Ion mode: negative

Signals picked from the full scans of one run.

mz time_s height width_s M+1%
112.989 157 6.1e0 4 -
102.948 158 1.9e1 7 -
167.035 159 1.9e1 2 -
404.973 159 1.0e1 4 -
632.148 159 6.4e0 4 -
152.011 160 3.2e1 3 -
368.993 160 2.4e1 3 -
109.030 160 7.7e0 4 -
165.018 160 6.8e0 3 -
153.020 160 3.5e1 3 -
161.038 160 6.8e0 4 -
176.076 161 1.9e1 2 -
175.066 161 7.1e0 4 -
565.044 161 7.1e0 4 -
666.071 161 4.1e0 4 -
417.954 161 4.1e0 3 -
101.025 161 1.1e1 6 -
833.298 162 2.6e1 4 -
834.314 163 1.0e1 3 -
145.935 163 7.1e0 5 -
573.032 163 3.0e0 5 -
105.942 163 3.0e0 4 -
118.992 163 6.1e0 3 -
206.974 164 1.0e1 6 -
164.891 164 4.1e0 3 -
692.215 164 3.0e0 3 -
380.153 165 2.5e1 3 -
620.012 165 5.1e0 4 -
280.952 165 6.1e0 5 -
523.138 166 4.1e0 4 -
430.004 166 2.0e0 4 -
102.949 167 1.8e1 6 -
101.948 167 4.1e0 3 -
114.943 167 3.0e0 4 -
174.881 167 5.1e0 4 -
385.077 168 1.7e1 5 -
612.139 168 7.1e0 5 -
314.088 168 7.0e0 3 -
134.990 168 9.4e0 6 -
183.019 169 1.4e1 6 -
103.926 169 1.0e1 4 -
673.045 169 3.0e0 3 -
112.986 169 3.0e0 6 -
727.186 170 1.1e1 4 -
118.995 171 8.1e0 6 -
598.033 171 7.1e0 3 -
156.888 173 4.4e0 6 -
361.154 174 1.7e1 2 -
727.203 175 1.0e1 4 -
432.096 176 2.6e1 4 -
162.982 176 1.2e1 8 -
569.147 176 5.1e0 4 -
178.976 178 1.1e1 6 -
112.984 178 8.1e0 4 -
229.017 178 7.1e0 8 -
161.892 178 5.1e0 10 -
134.863 180 5.1e0 4 -
1155.373 180 4.1e0 6 -
757.230 180 3.0e0 4 -
1154.401 181 1.1e1 3 -
118.994 181 7.0e0 4 -
100.933 181 4.0e0 6 -
121.031 181 4.1e0 6 -
517.146 182 1.4e1 5 -
405.150 182 1.2e1 5 -
103.920 183 1.2e1 6 -
115.917 183 5.1e0 2 -
173.862 184 6.1e0 5 -
524.081 184 2.0e0 4 -
306.082 185 1.6e1 6 -
152.895 187 2.9e1 5 -
816.047 187 2.6e1 2 -
571.942 187 2.0e1 3 -
942.964 187 1.4e1 5 -
490.006 188 3.4e1 3 -
452.015 188 2.5e1 3 -
393.008 188 2.1e1 4 -
196.884 188 1.4e1 3 -
128.932 188 5.1e0 5 -
646.917 188 4.1e0 4 -
145.054 188 3.0e0 4 -
857.100 188 2.5e1 3 -
183.011 189 1.5e1 4 -
768.145 189 2.7e1 2 -
325.135 190 3.5e1 3 -
476.974 190 9.1e0 5 -
103.918 191 1.2e1 5 -
206.976 191 1.0e1 3 -
153.019 192 1.6e1 3 -
494.083 192 1.6e1 4 -
101.021 194 3.0e0 3 -
135.044 194 1.7e1 3 -
339.086 195 6.1e0 3 -
193.051 195 2.0e1 2 -
514.161 196 1.5e1 3 -
161.895 197 6.1e0 4 -
162.982 197 1.2e1 10 -
784.144 198 3.0e1 3 -
713.219 198 2.0e1 6 -
206.974 199 9.8e0 5 -
176.854 199 4.1e0 3 -
829.316 200 6.1e0 3 -
102.948 201 1.7e1 10 -
183.013 202 2.0e1 7 -
587.030 202 2.8e1 2 -
152.896 203 2.9e1 6 -
972.163 203 2.6e1 2 -
979.128 203 2.3e1 2 -
1009.182 203 2.3e1 3 -
598.939 203 1.6e1 4 -
241.004 204 3.2e1 3 -
1388.206 204 3.1e1 2 -
445.853 204 2.0e1 4 -
195.035 204 1.6e1 4 -
577.104 204 2.3e1 3 -
465.053 205 3.5e1 4 -
1045.993 205 2.2e1 2 -
541.977 205 2.2e1 4 -
502.978 205 1.9e1 4 -
448.399 205 1.6e1 3 -
115.921 205 1.2e1 3 -
567.002 205 7.5e0 3 -
784.155 206 2.5e1 6 -
785.147 206 1.6e1 3 -
103.922 207 8.0e0 4 -
402.098 209 6.1e0 3 -
116.929 210 2.4e1 15 -
134.868 211 8.1e0 9 -
438.025 211 4.1e0 4 -
102.946 211 1.6e1 4 -
193.049 211 9.1e0 5 -
537.206 211 6.1e0 4 -
436.047 212 1.9e1 5 -
134.992 212 1.3e1 5 -
784.146 213 3.0e1 8 -
247.061 213 3.0e1 2 -
206.977 213 1.2e1 5 -
1216.909 213 1.1e1 4 -
138.055 213 8.1e0 3 -
162.898 213 8.3e0 6 -
427.109 213 5.1e0 3 -
420.039 214 1.2e1 3 -
115.921 214 7.6e0 11 -
162.985 214 7.4e0 4 -
680.232 215 1.6e1 4 -
223.060 215 5.1e0 3 -
449.205 215 2.3e1 3 -
103.919 215 9.1e0 6 -
396.128 216 3.0e1 5 -
450.042 217 8.1e0 5 -
397.119 217 4.1e0 3 -
134.984 217 1.0e1 4 -
174.881 217 6.1e0 6 -
420.033 218 7.3e0 4 -
910.303 218 5.1e0 3 -
1223.933 219 4.1e0 6 -
175.064 219 5.1e0 11 -
102.945 220 1.2e1 4 -
173.872 220 8.1e0 2 -
118.999 220 5.4e0 5 -
162.988 220 1.0e1 4 -
299.083 221 2.4e1 3 -
452.047 221 7.1e0 8 -
103.921 221 1.2e1 6 -
813.275 221 9.1e0 5 -
262.854 221 6.1e0 4 -
684.257 222 1.0e1 3 -
178.982 222 9.1e0 7 -
387.132 222 8.1e0 4 -
247.063 222 3.0e1 4 -
174.877 223 7.1e0 4 -
101.939 223 4.2e0 4 -
172.098 223 1.1e1 2 -
351.125 224 3.0e1 3 -
1135.320 224 2.6e1 4 -
1187.243 224 9.7e0 4 -
743.655 224 4.1e0 2 -
775.185 225 3.4e1 3 -
841.149 225 3.2e1 4 -
857.141 225 2.5e1 3 -
807.194 225 2.5e1 3 -
593.151 225 2.4e1 5 -
890.093 225 1.2e1 3 -
855.152 225 7.6e0 2 -
359.002 225 3.4e1 3 -
101.022 226 1.3e1 2 -
206.978 227 1.0e1 4 -
103.916 227 9.1e0 3 -
372.096 228 6.3e0 2 -
812.305 230 2.3e1 4 -
796.200 230 3.1e1 4 -
529.032 230 2.5e1 3 -
535.041 230 2.2e1 4 -
647.952 230 1.0e1 3 -
972.080 231 1.8e1 3 -
840.197 231 1.5e1 3 -
487.040 231 1.2e1 4 -
499.079 231 1.1e1 4 -
101.024 231 7.2e0 3 -
638.977 231 7.1e0 5 -
